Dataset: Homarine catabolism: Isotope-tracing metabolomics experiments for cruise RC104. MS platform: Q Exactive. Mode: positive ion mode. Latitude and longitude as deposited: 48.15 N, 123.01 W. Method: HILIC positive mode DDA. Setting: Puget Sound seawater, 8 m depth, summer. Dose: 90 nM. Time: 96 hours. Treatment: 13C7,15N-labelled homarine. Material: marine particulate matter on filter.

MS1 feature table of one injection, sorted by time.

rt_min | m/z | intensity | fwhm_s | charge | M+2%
13.74 | 129.066 | 4.2e4 | 7 | - | -
13.74 | 138.055 | 3.1e4 | 6 | - | -
13.74 | 412.947 | 1.6e4 | 97 | - | -
13.76 | 334.089 | 1.5e4 | 169 | - | -
13.76 | 142.048 | 1.5e4 | 20 | - | -
13.76 | 123.016 | 1.2e4 | 15 | - | -
13.76 | 86.084 | 1.1e4 | 68 | - | -
13.76 | 77.039 | 9.6e3 | 79 | - | -
13.76 | 415.981 | 9.3e3 | 21 | - | -
13.76 | 186.185 | 9.2e3 | 90 | - | -
13.78 | 280.617 | 3.5e4 | 18 | - | -
13.81 | 166.071 | 5.9e4 | 38 | - | -
13.81 | 73.532 | 5.3e4 | 34 | - | -
13.81 | 171.959 | 3.7e4 | 142 | - | -
13.81 | 127.073 | 2.8e4 | 179 | - | -
13.81 | 239.964 | 1.4e4 | 58 | - | -
13.81 | 186.961 | 1.0e4 | 51 | - | -
13.81 | 178.122 | 9.1e3 | 17 | - | -
13.83 | 143.011 | 6.1e4 | 174 | - | -
13.83 | 184.037 | 1.2e4 | 125 | - | -
13.83 | 359.138 | 1.1e4 | 37 | - | -
13.86 | 95.050 | 4.4e4 | 8 | - | -
13.86 | 584.088 | 2.0e4 | 18 | - | -
13.86 | 368.957 | 1.2e4 | 69 | - | -
13.86 | 212.938 | 9.3e3 | 40 | - | -
13.86 | 273.037 | 8.6e3 | 21 | - | -
13.88 | 307.956 | 1.5e4 | 41 | - | -
13.88 | 253.952 | 1.0e4 | 39 | - | -
13.88 | 134.096 | 8.6e3 | 10 | - | -
13.90 | 123.394 | 1.4e4 | 18 | - | -
13.90 | 219.989 | 1.2e4 | 41 | - | -
13.90 | 73.085 | 1.2e4 | 66 | - | -
13.90 | 311.966 | 9.9e3 | 51 | - | -
13.93 | 221.023 | 3.3e4 | 83 | - | -
13.93 | 156.984 | 2.7e4 | 6 | - | -
13.93 | 198.997 | 2.1e4 | 7 | - | -
13.93 | 481.179 | 1.2e4 | 13 | - | -
13.93 | 106.053 | 1.1e4 | 50 | - | -
13.93 | 99.056 | 1.1e4 | 54 | - | -
13.93 | 319.115 | 1.0e4 | 30 | - | -
